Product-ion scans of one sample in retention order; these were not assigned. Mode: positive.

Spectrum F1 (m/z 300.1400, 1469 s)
mz 106.0197 int 34
mz 111.1095 int 9
mz 123.0815 int 9
mz 168.1116 int 31
mz 176.1842 int 9
mz 199.1143 int 7
mz 208.8974 int 13
mz 216.9308 int 7
mz 237.0638 int 8
mz 240.0699 int 19
mz 245.2321 int 28
mz 264.2461 int 13
mz 282.1418 int 100
mz 283.0558 int 27

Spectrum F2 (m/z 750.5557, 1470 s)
mz 497.1054 int 18
mz 663.4974 int 15
mz 664.7173 int 17
mz 665.4646 int 26
mz 669.3597 int 18
mz 687.4896 int 35
mz 690.5386 int 56
mz 692.3076 int 40
mz 713.7626 int 14
mz 714.7119 int 18
mz 715.6153 int 50
mz 731.7626 int 35
mz 732.5470 int 100
mz 733.4607 int 47

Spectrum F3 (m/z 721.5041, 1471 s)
mz 216.9922 int 11
mz 351.2310 int 30
mz 469.2755 int 97
mz 603.4610 int 100
mz 703.5692 int 4
mz 721.5070 int 11

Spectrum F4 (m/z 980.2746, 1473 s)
mz 147.0652 int 22
mz 149.0446 int 65
mz 207.0316 int 19
mz 221.0840 int 88
mz 225.0425 int 50
mz 239.0949 int 22
mz 281.0507 int 100
mz 285.0093 int 28
mz 299.0611 int 63
mz 341.0170 int 92
mz 355.0692 int 82
mz 359.0281 int 62
mz 415.0360 int 40
mz 429.0884 int 21

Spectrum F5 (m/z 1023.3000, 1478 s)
mz 887.3308 int 10
mz 910.0139 int 14
mz 935.7615 int 32
mz 938.1909 int 13
mz 960.8221 int 12
mz 962.0654 int 26
mz 963.6682 int 42
mz 964.8137 int 19
mz 965.8817 int 21
mz 977.9534 int 15
mz 979.8516 int 15
mz 987.2133 int 17
mz 1004.7770 int 85
mz 1005.9565 int 100

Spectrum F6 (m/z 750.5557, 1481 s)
mz 607.3920 int 14
mz 658.3992 int 12
mz 663.2572 int 51
mz 665.5198 int 27
mz 687.6083 int 41
mz 690.4830 int 33
mz 691.3425 int 23
mz 692.6564 int 29
mz 714.5217 int 24
mz 715.5770 int 81
mz 731.6895 int 24
mz 732.5763 int 100
mz 733.5408 int 58
mz 741.9490 int 22

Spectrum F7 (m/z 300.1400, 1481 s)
mz 163.1506 int 7
mz 169.9724 int 8
mz 197.1098 int 7
mz 208.1825 int 7
mz 232.1956 int 22
mz 236.1793 int 16
mz 238.1002 int 8
mz 240.0328 int 24
mz 241.0495 int 25
mz 245.2083 int 11
mz 258.0830 int 21
mz 265.1934 int 7
mz 282.2632 int 87
mz 283.0786 int 100

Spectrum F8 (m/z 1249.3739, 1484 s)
mz 150.9763 int 5
mz 163.0600 int 6
mz 174.1949 int 5
mz 207.0670 int 5
mz 219.8051 int 5
mz 237.0787 int 100
mz 238.0784 int 18
mz 239.0750 int 14
mz 337.9435 int 6
mz 377.8622 int 5
mz 409.8279 int 6
mz 641.0236 int 5
mz 822.4214 int 5
mz 1015.5576 int 5

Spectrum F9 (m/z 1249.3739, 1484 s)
mz 149.0446 int 4
mz 207.0679 int 7
mz 223.0630 int 11
mz 237.0790 int 100
mz 238.0803 int 17
mz 363.2025 int 5
mz 409.8392 int 5
mz 456.4669 int 6
mz 666.3829 int 5
mz 859.2310 int 5

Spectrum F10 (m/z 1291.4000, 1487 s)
mz 849.4502 int 28
mz 943.4392 int 30
mz 951.1299 int 26
mz 1038.5973 int 31
mz 1071.0742 int 26
mz 1161.9325 int 29
mz 1206.8333 int 30
mz 1230.6848 int 38
mz 1231.5325 int 35
mz 1232.6881 int 61
mz 1233.8700 int 40
mz 1255.5630 int 45
mz 1272.9241 int 100
mz 1273.8429 int 57

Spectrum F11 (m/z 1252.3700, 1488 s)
mz 979.2206 int 4
mz 980.3544 int 3
mz 981.3257 int 5
mz 1192.1497 int 2
mz 1201.3179 int 2
mz 1203.1528 int 100
mz 1233.8956 int 2
mz 1234.9114 int 3

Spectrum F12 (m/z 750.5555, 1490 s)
mz 663.5324 int 22
mz 665.1296 int 21
mz 676.3901 int 18
mz 686.9025 int 12
mz 687.5741 int 11
mz 689.5807 int 10
mz 690.5665 int 22
mz 692.5867 int 23
mz 704.4651 int 12
mz 714.5723 int 25
mz 715.5804 int 49
mz 732.6591 int 100
mz 733.5250 int 52
mz 742.0025 int 15

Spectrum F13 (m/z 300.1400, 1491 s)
mz 88.0947 int 7
mz 106.0544 int 22
mz 128.8373 int 14
mz 129.9090 int 9
mz 173.0316 int 19
mz 184.1126 int 17
mz 209.2417 int 22
mz 241.2731 int 28
mz 241.9062 int 9
mz 254.1926 int 13
mz 258.1261 int 9
mz 264.2778 int 25
mz 282.1652 int 99
mz 283.1801 int 100

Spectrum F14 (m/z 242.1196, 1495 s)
mz 112.0251 int 4
mz 123.1490 int 7
mz 142.1354 int 4
mz 154.1568 int 8
mz 168.9051 int 29
mz 181.9589 int 90
mz 183.0545 int 17
mz 184.0048 int 14
mz 184.9707 int 5
mz 199.9428 int 23
mz 207.2389 int 7
mz 214.2479 int 11
mz 224.2109 int 100
mz 225.1172 int 54

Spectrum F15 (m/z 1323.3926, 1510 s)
mz 978.2597 int 3
mz 1050.9208 int 3
mz 1052.1671 int 13
mz 1260.0284 int 2
mz 1272.8109 int 7
mz 1273.6184 int 27
mz 1274.3027 int 100

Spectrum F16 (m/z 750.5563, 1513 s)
mz 361.3764 int 26
mz 390.3426 int 71
mz 663.5152 int 47
mz 665.3983 int 39
mz 687.5047 int 29
mz 690.5040 int 41
mz 691.5211 int 33
mz 692.4912 int 32
mz 714.1762 int 32
mz 715.6220 int 60
mz 731.6340 int 33
mz 732.6014 int 100
mz 733.5487 int 76
mz 741.4889 int 25

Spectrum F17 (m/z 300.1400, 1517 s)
mz 106.0178 int 14
mz 162.0906 int 13
mz 168.0766 int 17
mz 190.9282 int 14
mz 193.0919 int 12
mz 209.0738 int 23
mz 223.2822 int 18
mz 240.0975 int 32
mz 241.1563 int 12
mz 245.1896 int 12
mz 254.2419 int 38
mz 258.0243 int 19
mz 282.2526 int 67
mz 283.1362 int 100

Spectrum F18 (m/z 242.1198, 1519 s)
mz 113.0655 int 6
mz 155.1726 int 6
mz 165.2160 int 8
mz 169.1278 int 18
mz 181.9844 int 79
mz 183.1604 int 32
mz 184.1675 int 10
mz 195.1059 int 7
mz 196.0706 int 40
mz 196.8208 int 10
mz 199.1448 int 7
mz 200.1231 int 25
mz 224.2099 int 100
mz 225.1478 int 52

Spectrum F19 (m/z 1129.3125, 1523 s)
mz 147.0656 int 27
mz 149.0447 int 73
mz 221.0840 int 100
mz 225.0426 int 70
mz 239.0943 int 26
mz 266.9983 int 28
mz 281.0511 int 79
mz 285.0092 int 44
mz 299.0611 int 50
mz 341.0174 int 68
mz 342.0173 int 27
mz 355.0694 int 71
mz 356.0705 int 31
mz 359.0280 int 47

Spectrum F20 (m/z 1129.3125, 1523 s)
mz 149.0445 int 75
mz 207.0321 int 29
mz 221.0838 int 98
mz 225.0424 int 62
mz 239.0943 int 34
mz 281.0507 int 100
mz 282.0507 int 27
mz 285.0091 int 46
mz 299.0606 int 60
mz 341.0169 int 76
mz 342.0174 int 35
mz 355.0694 int 91
mz 356.0695 int 39
mz 359.0279 int 51

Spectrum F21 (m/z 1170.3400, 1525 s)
mz 952.0585 int 14
mz 965.8715 int 23
mz 986.0482 int 14
mz 996.1180 int 17
mz 1040.3530 int 17
mz 1109.9581 int 15
mz 1110.7939 int 21
mz 1116.3514 int 21
mz 1128.5410 int 19
mz 1134.2228 int 14
mz 1135.3403 int 18
mz 1140.4534 int 16
mz 1151.8264 int 38
mz 1152.8707 int 100

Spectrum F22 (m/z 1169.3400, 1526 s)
mz 712.6277 int 12
mz 737.3301 int 14
mz 766.9602 int 9
mz 824.6949 int 12
mz 1081.1296 int 16
mz 1082.0664 int 11
mz 1094.6353 int 21
mz 1109.0765 int 25
mz 1110.4851 int 18
mz 1111.6100 int 17
mz 1116.5262 int 9
mz 1122.8948 int 20
mz 1151.0896 int 100
mz 1151.8641 int 58

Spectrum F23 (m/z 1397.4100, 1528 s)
mz 1051.3148 int 3
mz 1052.3445 int 3
mz 1125.1635 int 2
mz 1126.2468 int 13
mz 1346.1940 int 2
mz 1347.6499 int 33
mz 1348.3334 int 100

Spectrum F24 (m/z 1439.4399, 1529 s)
mz 813.9076 int 30
mz 837.6587 int 39
mz 928.5333 int 34
mz 1033.7692 int 28
mz 1186.9288 int 28
mz 1237.9443 int 67
mz 1250.6958 int 54
mz 1274.0732 int 32
mz 1302.8069 int 43
mz 1334.9685 int 30
mz 1345.6082 int 63
mz 1360.2488 int 58
mz 1379.1157 int 84
mz 1420.8785 int 100

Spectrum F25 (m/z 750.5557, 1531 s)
mz 364.3410 int 80
mz 387.3546 int 19
mz 390.3541 int 22
mz 392.3415 int 16
mz 665.7229 int 24
mz 690.5880 int 33
mz 691.6621 int 16
mz 692.3677 int 22
mz 714.7993 int 22
mz 715.6498 int 56
mz 731.6426 int 32
mz 732.5840 int 100
mz 733.5640 int 47
mz 741.9891 int 19

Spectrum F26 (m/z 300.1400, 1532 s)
mz 109.8641 int 22
mz 177.1009 int 10
mz 211.1000 int 22
mz 212.2588 int 13
mz 227.1291 int 13
mz 237.9963 int 15
mz 240.0453 int 16
mz 241.0000 int 26
mz 254.1390 int 17
mz 258.0248 int 18
mz 265.2477 int 20
mz 282.2481 int 100
mz 283.0997 int 66
mz 283.7051 int 19

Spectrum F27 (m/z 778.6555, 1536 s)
mz 130.9523 int 10
mz 193.0171 int 11
mz 209.0127 int 16
mz 221.0487 int 64
mz 225.0071 int 14
mz 237.0429 int 100
mz 239.0581 int 67
mz 253.0376 int 49
mz 255.0529 int 13
mz 271.0462 int 18
mz 558.4890 int 10
mz 559.5671 int 11
mz 625.7715 int 10
mz 646.8958 int 11

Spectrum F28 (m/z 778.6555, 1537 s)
mz 731.5348 int 6
mz 743.5588 int 100
mz 760.5882 int 10
mz 761.5886 int 25
mz 763.1663 int 2

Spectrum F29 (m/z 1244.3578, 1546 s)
mz 806.6865 int 11
mz 815.9701 int 15
mz 897.8851 int 23
mz 938.6122 int 19
mz 973.2321 int 9
mz 1026.6584 int 11
mz 1101.6555 int 8
mz 1112.3643 int 25
mz 1184.4224 int 11
mz 1197.9823 int 9
mz 1201.9294 int 14
mz 1215.9775 int 8
mz 1226.9865 int 65
mz 1228.0493 int 100

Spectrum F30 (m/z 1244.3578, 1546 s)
mz 757.4882 int 9
mz 793.6183 int 15
mz 880.7938 int 12
mz 997.3695 int 9
mz 1100.7545 int 13
mz 1111.9995 int 21
mz 1116.8765 int 11
mz 1156.0526 int 12
mz 1184.9666 int 14
mz 1186.1901 int 16
mz 1202.1208 int 12
mz 1208.5833 int 16
mz 1225.9224 int 86
mz 1226.9188 int 100

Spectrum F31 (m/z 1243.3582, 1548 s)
mz 693.2322 int 8
mz 711.3126 int 5
mz 957.9330 int 6
mz 1041.3585 int 5
mz 1057.6234 int 7
mz 1071.3817 int 9
mz 1110.8351 int 6
mz 1154.9260 int 5
mz 1161.6807 int 7
mz 1184.1118 int 9
mz 1197.0601 int 5
mz 1218.1725 int 8
mz 1224.8910 int 100
mz 1225.9738 int 84

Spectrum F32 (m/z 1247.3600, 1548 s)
mz 381.1463 int 29
mz 701.2657 int 20
mz 835.8835 int 21
mz 882.0063 int 33
mz 981.1411 int 22
mz 1162.0050 int 35
mz 1162.6896 int 31
mz 1187.0010 int 35
mz 1189.0671 int 29
mz 1203.3082 int 26
mz 1207.0624 int 25
mz 1218.7994 int 21
mz 1229.1316 int 48
mz 1230.1376 int 100

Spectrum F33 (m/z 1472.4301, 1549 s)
mz 913.9326 int 8
mz 1125.4091 int 13
mz 1151.8894 int 7
mz 1200.1123 int 9
mz 1284.1268 int 24
mz 1339.9384 int 14
mz 1386.9515 int 11
mz 1411.8024 int 19
mz 1413.9041 int 6
mz 1414.8250 int 6
mz 1421.4238 int 26
mz 1423.1956 int 100
mz 1454.1191 int 88
mz 1454.9530 int 21

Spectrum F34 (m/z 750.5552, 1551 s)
mz 390.2382 int 11
mz 479.4536 int 12
mz 493.4042 int 11
mz 507.4459 int 9
mz 663.5168 int 7
mz 665.6818 int 6
mz 687.6255 int 7
mz 690.6597 int 8
mz 692.5590 int 12
mz 715.5350 int 34
mz 731.8307 int 20
mz 732.7062 int 45
mz 733.5662 int 18
mz 750.5527 int 100

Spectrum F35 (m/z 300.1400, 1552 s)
mz 97.0323 int 20
mz 98.0732 int 9
mz 101.9673 int 11
mz 112.1139 int 10
mz 115.0394 int 13
mz 136.9927 int 13
mz 165.0650 int 9
mz 167.9521 int 22
mz 179.0102 int 27
mz 193.1209 int 15
mz 245.3058 int 43
mz 254.1167 int 17
mz 263.0982 int 11
mz 283.1048 int 100

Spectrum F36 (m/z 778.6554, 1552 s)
mz 124.1479 int 12
mz 171.1195 int 11
mz 184.0723 int 32
mz 209.0112 int 20
mz 221.0477 int 63
mz 225.0061 int 17
mz 237.0425 int 100
mz 239.0581 int 62
mz 253.0386 int 41
mz 255.0516 int 16
mz 271.0490 int 31
mz 386.2730 int 12
mz 387.2864 int 45
mz 519.3574 int 11

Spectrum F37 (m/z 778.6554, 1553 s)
mz 392.2007 int 2
mz 731.5027 int 7
mz 742.8530 int 12
mz 743.5411 int 100
mz 760.5015 int 12
mz 761.5389 int 27
mz 762.8066 int 2

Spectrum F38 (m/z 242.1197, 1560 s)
mz 98.0513 int 31
mz 109.8833 int 7
mz 168.2120 int 8
mz 169.0025 int 22
mz 182.0960 int 77
mz 182.9819 int 18
mz 185.0805 int 7
mz 196.1365 int 19
mz 198.1202 int 7
mz 199.9979 int 11
mz 207.0948 int 8
mz 214.0689 int 16
mz 224.1329 int 100
mz 225.1635 int 26

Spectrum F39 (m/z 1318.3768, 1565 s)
mz 460.3892 int 23
mz 643.4146 int 24
mz 669.0547 int 33
mz 910.8377 int 34
mz 926.1620 int 25
mz 1051.0356 int 32
mz 1091.5183 int 24
mz 1201.9358 int 24
mz 1214.2727 int 24
mz 1231.9257 int 39
mz 1234.2520 int 42
mz 1238.9576 int 40
mz 1259.7764 int 37
mz 1301.5723 int 100

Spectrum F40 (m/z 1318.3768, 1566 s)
mz 614.3295 int 20
mz 753.7053 int 22
mz 771.7388 int 31
mz 1050.2695 int 16
mz 1085.9648 int 17
mz 1115.5009 int 47
mz 1228.0397 int 19
mz 1239.9829 int 14
mz 1257.2408 int 12
mz 1266.7604 int 32
mz 1267.9413 int 23
mz 1281.0658 int 24
mz 1300.0192 int 100
mz 1300.6709 int 15

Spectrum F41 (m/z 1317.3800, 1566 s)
mz 437.4246 int 21
mz 923.2303 int 15
mz 1184.5537 int 16
mz 1189.8002 int 17
mz 1227.1361 int 24
mz 1244.9836 int 27
mz 1257.2657 int 18
mz 1257.9503 int 25
mz 1265.1676 int 23
mz 1269.9392 int 13
mz 1272.1932 int 34
mz 1299.2526 int 100
mz 1299.9983 int 86
mz 1301.8923 int 15

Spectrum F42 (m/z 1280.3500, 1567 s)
mz 281.0425 int 48
mz 341.0517 int 47
mz 342.9836 int 38
mz 355.0103 int 100
mz 355.9738 int 49
mz 357.0372 int 77
mz 358.9733 int 32
mz 428.9582 int 83
mz 430.1109 int 59
mz 431.0907 int 71
mz 432.3373 int 45
mz 503.1494 int 36
mz 503.9517 int 32
mz 505.1434 int 36

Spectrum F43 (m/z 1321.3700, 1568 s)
mz 851.6512 int 30
mz 1030.1215 int 29
mz 1052.0315 int 20
mz 1068.7771 int 21
mz 1190.2041 int 23
mz 1207.2957 int 20
mz 1258.0527 int 19
mz 1259.3851 int 43
mz 1260.0157 int 38
mz 1261.0889 int 81
mz 1267.8755 int 21
mz 1284.9562 int 20
mz 1302.9547 int 100
mz 1303.8606 int 47

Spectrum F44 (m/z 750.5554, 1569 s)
mz 364.2369 int 60
mz 365.3067 int 44
mz 366.3262 int 21
mz 387.2285 int 20
mz 512.4099 int 27
mz 663.3763 int 18
mz 665.4068 int 18
mz 689.3861 int 19
mz 690.5728 int 42
mz 715.6562 int 57
mz 731.8157 int 30
mz 732.6395 int 100
mz 733.5826 int 64
mz 741.3069 int 19

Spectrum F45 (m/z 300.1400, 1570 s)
mz 92.9339 int 10
mz 138.0081 int 38
mz 168.0027 int 15
mz 170.0571 int 21
mz 194.1158 int 11
mz 195.1441 int 13
mz 210.1572 int 13
mz 222.2151 int 20
mz 239.2444 int 17
mz 240.1020 int 20
mz 245.1223 int 25
mz 254.1836 int 18
mz 282.0669 int 35
mz 283.2160 int 100

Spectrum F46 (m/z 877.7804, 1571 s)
mz 423.2833 int 10
mz 425.2668 int 11
mz 451.2615 int 36
mz 453.2960 int 63
mz 469.2861 int 19
mz 521.4003 int 7
mz 523.3733 int 100
mz 599.4258 int 6
mz 683.5181 int 17
mz 693.4918 int 14
mz 694.5370 int 42
mz 712.5959 int 8
mz 728.5039 int 7
mz 843.8092 int 6

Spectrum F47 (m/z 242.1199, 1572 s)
mz 142.1240 int 15
mz 169.1344 int 28
mz 181.9895 int 100
mz 184.0323 int 20
mz 196.1289 int 21
mz 198.1643 int 12
mz 199.1267 int 12
mz 200.0329 int 25
mz 205.1905 int 15
mz 206.1544 int 22
mz 214.1170 int 11
mz 223.1254 int 15
mz 224.0636 int 94
mz 225.0437 int 38

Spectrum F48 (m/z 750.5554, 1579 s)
mz 361.2252 int 20
mz 364.2386 int 28
mz 365.2487 int 8
mz 387.1792 int 8
mz 390.2050 int 100
mz 646.5083 int 8
mz 665.2524 int 14
mz 690.2346 int 18
mz 714.5230 int 9
mz 715.4775 int 25
mz 731.5236 int 8
mz 732.5008 int 56
mz 733.5605 int 31
mz 750.5496 int 73

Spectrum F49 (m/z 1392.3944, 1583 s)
mz 785.5712 int 36
mz 996.8492 int 17
mz 1263.8439 int 51
mz 1307.8989 int 70
mz 1326.8816 int 35
mz 1327.8959 int 20
mz 1329.6923 int 37
mz 1332.1102 int 21
mz 1334.9756 int 37
mz 1345.9874 int 24
mz 1349.4067 int 23
mz 1357.6407 int 21
mz 1374.8479 int 100
mz 1375.9022 int 17

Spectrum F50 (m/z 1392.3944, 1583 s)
mz 750.5167 int 19
mz 783.5050 int 29
mz 1081.0970 int 21
mz 1133.8412 int 18
mz 1140.5074 int 24
mz 1152.0684 int 100
mz 1206.9296 int 27
mz 1219.1807 int 36
mz 1238.8761 int 22
mz 1318.1227 int 28
mz 1327.9474 int 44
mz 1332.3270 int 91
mz 1333.1537 int 38
mz 1374.9542 int 58

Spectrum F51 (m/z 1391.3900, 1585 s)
mz 1056.3777 int 36
mz 1060.2471 int 35
mz 1108.8613 int 42
mz 1303.4930 int 68
mz 1316.6523 int 49
mz 1326.5557 int 100
mz 1330.7913 int 49
mz 1331.7610 int 51
mz 1332.3955 int 32
mz 1335.7205 int 27
mz 1341.0647 int 30
mz 1372.1414 int 47
mz 1373.1864 int 44
mz 1373.9893 int 57

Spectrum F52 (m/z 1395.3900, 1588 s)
mz 1093.9700 int 16
mz 1107.0825 int 16
mz 1145.2228 int 12
mz 1207.3380 int 12
mz 1223.1312 int 21
mz 1306.9674 int 29
mz 1310.4331 int 31
mz 1321.2859 int 13
mz 1335.4882 int 40
mz 1336.7634 int 21
mz 1359.8756 int 28
mz 1377.0177 int 100
mz 1377.9958 int 49
mz 1389.4127 int 23

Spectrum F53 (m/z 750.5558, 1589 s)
mz 361.3829 int 27
mz 364.3277 int 17
mz 390.2558 int 100
mz 609.5048 int 17
mz 663.5280 int 21
mz 687.8234 int 17
mz 689.6421 int 19
mz 690.6761 int 16
mz 714.8303 int 13
mz 715.6956 int 41
mz 731.8365 int 49
mz 732.7049 int 68
mz 733.5253 int 39
mz 741.7125 int 14

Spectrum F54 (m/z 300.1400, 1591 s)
mz 114.0775 int 15
mz 121.1088 int 12
mz 122.0648 int 13
mz 137.0595 int 14
mz 200.0216 int 23
mz 219.1879 int 12
mz 240.0877 int 52
mz 241.1317 int 29
mz 243.1298 int 15
mz 258.8557 int 53
mz 265.1726 int 34
mz 272.1891 int 18
mz 282.2231 int 48
mz 283.2099 int 100

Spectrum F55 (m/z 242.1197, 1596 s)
mz 109.0325 int 7
mz 112.9710 int 8
mz 115.0566 int 6
mz 142.0981 int 5
mz 154.0888 int 8
mz 167.2110 int 8
mz 169.1459 int 26
mz 182.1009 int 100
mz 183.0456 int 26
mz 195.9789 int 25
mz 200.1513 int 24
mz 205.2280 int 8
mz 224.1646 int 95
mz 225.1400 int 51

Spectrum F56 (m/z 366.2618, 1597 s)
mz 123.0967 int 11
mz 278.2311 int 9
mz 279.1431 int 24
mz 284.2836 int 8
mz 292.1895 int 8
mz 306.0872 int 43
mz 307.1231 int 22
mz 308.2634 int 9
mz 309.2167 int 10
mz 324.9468 int 7
mz 330.2953 int 12
mz 331.2386 int 9
mz 348.2021 int 100
mz 349.3447 int 48

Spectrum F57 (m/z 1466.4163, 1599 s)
mz 1027.7932 int 15
mz 1195.2029 int 12
mz 1218.9525 int 65
mz 1221.1150 int 42
mz 1251.2068 int 23
mz 1350.6616 int 10
mz 1376.0176 int 30
mz 1395.4652 int 46
mz 1404.7548 int 61
mz 1407.4547 int 12
mz 1408.2982 int 19
mz 1411.2614 int 15
mz 1448.7847 int 16
mz 1450.0000 int 100

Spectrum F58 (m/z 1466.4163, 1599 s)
mz 505.6850 int 34
mz 1153.9615 int 27
mz 1164.1539 int 21
mz 1351.7882 int 30
mz 1375.8719 int 32
mz 1378.4434 int 24
mz 1395.5653 int 52
mz 1402.2805 int 31
mz 1402.9469 int 24
mz 1406.5305 int 25
mz 1408.4459 int 51
mz 1419.7972 int 27
mz 1420.4487 int 24
mz 1448.3456 int 100

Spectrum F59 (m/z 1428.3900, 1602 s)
mz 326.9474 int 31
mz 328.1295 int 21
mz 341.0254 int 66
mz 341.9610 int 40
mz 343.2159 int 38
mz 355.0815 int 96
mz 357.1505 int 41
mz 429.1088 int 100
mz 430.0551 int 75
mz 431.0917 int 62
mz 432.0707 int 35
mz 503.0467 int 56
mz 505.1570 int 38
mz 1411.0992 int 43

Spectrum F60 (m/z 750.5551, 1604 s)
mz 390.3125 int 7
mz 614.6526 int 7
mz 663.2751 int 16
mz 664.9890 int 19
mz 690.5980 int 12
mz 692.2800 int 13
mz 697.3350 int 7
mz 706.4362 int 8
mz 715.5624 int 8
mz 731.8453 int 14
mz 732.6130 int 56
mz 733.5706 int 21
mz 741.6717 int 9
mz 750.5632 int 100

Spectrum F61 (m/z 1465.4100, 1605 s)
mz 820.5599 int 13
mz 1021.1956 int 11
mz 1146.0281 int 11
mz 1233.5947 int 15
mz 1275.1934 int 13
mz 1279.3242 int 16
mz 1283.6445 int 17
mz 1304.1263 int 10
mz 1376.2173 int 18
mz 1405.2729 int 26
mz 1406.1013 int 21
mz 1421.2780 int 13
mz 1447.1879 int 100
mz 1448.0790 int 32

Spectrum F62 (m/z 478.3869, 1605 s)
mz 123.1058 int 12
mz 297.1924 int 14
mz 343.1019 int 18
mz 349.0905 int 39
mz 391.1419 int 12
mz 404.1844 int 13
mz 405.2416 int 19
mz 418.2246 int 26
mz 419.1862 int 31
mz 420.2693 int 20
mz 422.9084 int 13
mz 443.1582 int 13
mz 460.2948 int 100
mz 461.2827 int 78

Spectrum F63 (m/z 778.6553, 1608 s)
mz 731.5075 int 7
mz 743.4969 int 100
mz 760.6327 int 12
mz 761.5464 int 20
mz 762.7095 int 3

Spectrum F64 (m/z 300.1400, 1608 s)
mz 97.0447 int 7
mz 114.1470 int 7
mz 119.0645 int 6
mz 151.1137 int 5
mz 152.9807 int 7
mz 178.0533 int 11
mz 212.0945 int 43
mz 240.1844 int 15
mz 258.0825 int 7
mz 265.1258 int 17
mz 270.1270 int 5
mz 282.0963 int 43
mz 283.0763 int 70
mz 300.1403 int 100

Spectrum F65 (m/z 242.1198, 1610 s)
mz 139.0601 int 8
mz 164.9401 int 7
mz 169.0987 int 19
mz 181.9977 int 100
mz 182.9623 int 26
mz 184.0735 int 22
mz 195.8194 int 27
mz 196.9953 int 7
mz 200.1159 int 17
mz 206.0850 int 7
mz 207.1136 int 8
mz 214.0981 int 7
mz 224.0494 int 88
mz 225.1474 int 63

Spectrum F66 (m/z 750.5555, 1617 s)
mz 323.2044 int 19
mz 636.3390 int 19
mz 663.5474 int 37
mz 665.3180 int 30
mz 687.4081 int 37
mz 690.4367 int 50
mz 691.4172 int 25
mz 692.5388 int 48
mz 714.4026 int 53
mz 715.5991 int 54
mz 723.5660 int 26
mz 731.9248 int 42
mz 732.6872 int 100
mz 733.5411 int 76

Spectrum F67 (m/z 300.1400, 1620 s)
mz 147.0761 int 7
mz 154.0111 int 9
mz 156.0381 int 11
mz 169.1025 int 12
mz 179.0063 int 22
mz 181.9950 int 12
mz 193.2186 int 6
mz 209.1248 int 35
mz 232.2820 int 6
mz 240.0587 int 56
mz 244.9510 int 21
mz 269.1907 int 6
mz 282.1919 int 100
mz 283.0565 int 100

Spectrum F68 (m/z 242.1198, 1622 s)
mz 98.0787 int 15
mz 101.0406 int 7
mz 169.1389 int 32
mz 171.2079 int 7
mz 182.1074 int 100
mz 183.0406 int 9
mz 184.2253 int 13
mz 185.2241 int 8
mz 196.2386 int 8
mz 200.0982 int 37
mz 206.2147 int 12
mz 223.1611 int 6
mz 224.2443 int 76
mz 225.2536 int 33

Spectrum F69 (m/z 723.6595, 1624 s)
mz 367.3195 int 90
mz 369.2958 int 48
mz 385.2901 int 97
mz 399.3878 int 9
mz 539.4881 int 8
mz 663.4962 int 14
mz 664.6848 int 11
mz 688.6045 int 12
mz 689.4202 int 13
mz 704.7778 int 23
mz 705.6584 int 100
mz 706.5203 int 46
mz 707.5179 int 10
mz 723.6492 int 57

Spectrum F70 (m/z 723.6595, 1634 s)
mz 367.3141 int 8
mz 368.4068 int 4
mz 369.3015 int 100
mz 370.3966 int 5
mz 385.3583 int 14
mz 535.5450 int 4
mz 593.3891 int 3
mz 649.4525 int 6
mz 663.5220 int 7
mz 665.6007 int 5
mz 687.4810 int 4
mz 688.5284 int 3
mz 705.4193 int 28
mz 706.4697 int 29

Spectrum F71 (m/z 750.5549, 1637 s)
mz 610.5729 int 11
mz 618.3929 int 12
mz 663.2271 int 18
mz 665.4096 int 13
mz 673.4863 int 11
mz 676.4669 int 12
mz 690.0485 int 22
mz 690.7618 int 27
mz 714.5825 int 14
mz 715.6016 int 23
mz 731.7341 int 18
mz 732.7908 int 100
mz 733.7446 int 27
mz 741.3887 int 19

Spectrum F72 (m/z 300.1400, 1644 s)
mz 95.1255 int 11
mz 114.0498 int 35
mz 140.1223 int 7
mz 151.9892 int 9
mz 169.1333 int 14
mz 216.2418 int 18
mz 227.0301 int 10
mz 240.2360 int 11
mz 254.1222 int 23
mz 258.2674 int 8
mz 260.1189 int 7
mz 265.2880 int 12
mz 282.1785 int 49
mz 283.1853 int 100

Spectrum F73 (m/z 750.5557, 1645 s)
mz 663.3747 int 15
mz 665.5320 int 15
mz 687.4860 int 11
mz 689.7839 int 23
mz 690.6223 int 28
mz 692.2350 int 38
mz 693.6005 int 10
mz 704.4822 int 12
mz 714.5919 int 21
mz 731.6339 int 20
mz 732.5583 int 100
mz 733.5625 int 53
mz 741.5662 int 19
mz 742.2200 int 11

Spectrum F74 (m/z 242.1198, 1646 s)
mz 98.0405 int 10
mz 169.1227 int 42
mz 181.9351 int 81
mz 183.1409 int 39
mz 184.2251 int 10
mz 196.1975 int 25
mz 197.0638 int 7
mz 200.0837 int 35
mz 206.0973 int 23
mz 207.1393 int 8
mz 214.1850 int 10
mz 224.1914 int 100
mz 225.2637 int 36
mz 242.1197 int 10

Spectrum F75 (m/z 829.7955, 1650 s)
mz 95.0851 int 5
mz 109.1009 int 5
mz 111.1168 int 3
mz 121.0997 int 2
mz 225.2204 int 10
mz 254.2883 int 4
mz 272.2960 int 6
mz 311.2588 int 2
mz 412.9158 int 2
mz 523.4710 int 45
mz 570.5461 int 100
mz 593.5135 int 2
mz 822.5596 int 2

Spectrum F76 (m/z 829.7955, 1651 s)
mz 523.5018 int 42
mz 569.9344 int 10
mz 570.5921 int 100
mz 812.7391 int 6

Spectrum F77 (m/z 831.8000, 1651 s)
mz 523.5105 int 12
mz 524.5002 int 34
mz 525.4714 int 32
mz 570.6418 int 27
mz 571.5996 int 93
mz 572.5165 int 100
mz 814.6746 int 9

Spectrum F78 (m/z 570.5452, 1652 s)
mz 121.0335 int 5
mz 123.0635 int 6
mz 135.0566 int 11
mz 137.0846 int 6
mz 149.0931 int 7
mz 151.0817 int 5
mz 207.1896 int 5
mz 225.1496 int 49
mz 254.2857 int 28
mz 272.2906 int 100
mz 299.2404 int 18
mz 328.3260 int 17
mz 496.4981 int 12
mz 570.5439 int 88

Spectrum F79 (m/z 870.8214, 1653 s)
mz 463.5433 int 14
mz 551.2031 int 16
mz 592.4771 int 12
mz 614.6491 int 10
mz 626.6950 int 21
mz 824.7944 int 45
mz 826.8074 int 21
mz 834.9349 int 12
mz 836.6840 int 22
mz 837.6423 int 12
mz 851.8984 int 24
mz 852.7653 int 100
mz 853.8789 int 11
mz 862.0422 int 34

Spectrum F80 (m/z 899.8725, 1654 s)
mz 490.2015 int 12
mz 552.4413 int 10
mz 571.5753 int 11
mz 577.6038 int 57
mz 578.4836 int 100
mz 600.5058 int 17
mz 604.5394 int 11
mz 626.5402 int 20
mz 627.3655 int 7
mz 839.5428 int 14
mz 840.7865 int 15
mz 872.9534 int 9
mz 881.7929 int 34
mz 882.7448 int 82

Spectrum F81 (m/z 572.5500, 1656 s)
mz 123.1488 int 8
mz 135.0850 int 13
mz 137.1032 int 8
mz 225.1777 int 56
mz 226.2282 int 37
mz 254.3172 int 25
mz 255.3212 int 24
mz 272.3289 int 92
mz 273.3199 int 100
mz 274.3123 int 12
mz 299.2292 int 13
mz 300.3052 int 13
mz 329.3764 int 23
mz 497.5515 int 17

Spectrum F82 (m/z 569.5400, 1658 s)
mz 123.0659 int 7
mz 135.0574 int 12
mz 137.0805 int 6
mz 149.0740 int 7
mz 151.1182 int 4
mz 163.1122 int 4
mz 172.1763 int 4
mz 207.1854 int 4
mz 225.1638 int 50
mz 254.2795 int 27
mz 272.3199 int 100
mz 299.2552 int 8
mz 328.3381 int 17
mz 496.5256 int 11

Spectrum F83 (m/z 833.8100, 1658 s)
mz 109.1004 int 7
mz 225.2226 int 12
mz 297.3625 int 6
mz 299.2187 int 6
mz 523.4703 int 44
mz 525.4885 int 8
mz 527.4951 int 7
mz 545.4524 int 34
mz 569.5408 int 94
mz 572.5520 int 14
mz 573.5517 int 16
mz 574.5629 int 16
mz 591.5225 int 100
mz 662.2943 int 7

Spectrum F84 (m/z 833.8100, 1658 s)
mz 523.4580 int 6
mz 524.4597 int 4
mz 525.4576 int 8
mz 526.4595 int 11
mz 527.4583 int 5
mz 545.4527 int 42
mz 570.5533 int 14
mz 571.5532 int 8
mz 572.5471 int 18
mz 573.5333 int 31
mz 574.5482 int 21
mz 591.5087 int 27
mz 592.5151 int 100
mz 816.7845 int 4

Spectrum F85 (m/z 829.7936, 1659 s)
mz 95.0852 int 7
mz 109.1009 int 4
mz 121.1008 int 3
mz 123.1165 int 4
mz 135.1163 int 3
mz 225.2208 int 10
mz 226.2242 int 3
mz 254.2853 int 2
mz 272.2962 int 5
mz 273.2988 int 4
mz 523.4709 int 21
mz 524.4749 int 42
mz 570.5464 int 44
mz 571.5491 int 100

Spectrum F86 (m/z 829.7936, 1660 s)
mz 523.4299 int 21
mz 524.4191 int 34
mz 570.5309 int 48
mz 571.4803 int 100
mz 813.6284 int 6

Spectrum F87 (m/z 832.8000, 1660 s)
mz 523.4453 int 6
mz 524.4458 int 24
mz 525.4420 int 40
mz 526.4179 int 32
mz 570.5112 int 11
mz 571.5062 int 48
mz 572.5073 int 100
mz 573.4755 int 86
mz 815.7022 int 12

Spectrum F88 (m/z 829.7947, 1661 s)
mz 95.0852 int 7
mz 109.1009 int 4
mz 111.1170 int 2
mz 121.1012 int 2
mz 123.1167 int 2
mz 135.1165 int 2
mz 225.2211 int 11
mz 272.2965 int 8
mz 299.2577 int 3
mz 523.4712 int 46
mz 570.5469 int 100

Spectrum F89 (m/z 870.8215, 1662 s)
mz 523.4322 int 13
mz 551.4181 int 33
mz 710.7106 int 13
mz 754.8409 int 27
mz 795.5966 int 13
mz 810.6693 int 48
mz 811.7850 int 18
mz 812.8262 int 14
mz 824.5479 int 24
mz 834.8699 int 12
mz 835.7290 int 13
mz 851.7901 int 21
mz 852.9022 int 100
mz 853.9561 int 24

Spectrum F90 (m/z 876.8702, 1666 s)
mz 95.0852 int 6
mz 109.1009 int 4
mz 121.1010 int 4
mz 123.1167 int 2
mz 135.1166 int 5
mz 149.1324 int 3
mz 225.2210 int 5
mz 254.2856 int 4
mz 272.2963 int 14
mz 346.3324 int 3
mz 570.5468 int 100
mz 571.5461 int 2
mz 617.6216 int 51

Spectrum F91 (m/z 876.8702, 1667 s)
mz 569.9271 int 8
mz 570.5816 int 100
mz 571.5012 int 4
mz 616.8286 int 3
mz 617.6552 int 49
mz 859.8634 int 12

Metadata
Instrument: LTQ Velos ETD
Study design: Cerebrospinal fluid from patients with undiagnosed diseases, their relatives and a reference population of people with no known metabolic disease was analysed by lipidomics and metabolomics. Each patient is compared against the reference population to find outlying metabolites and lipids.
Method: LC-MS/MS lipidomics, positive mode
Run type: pooled QC
Data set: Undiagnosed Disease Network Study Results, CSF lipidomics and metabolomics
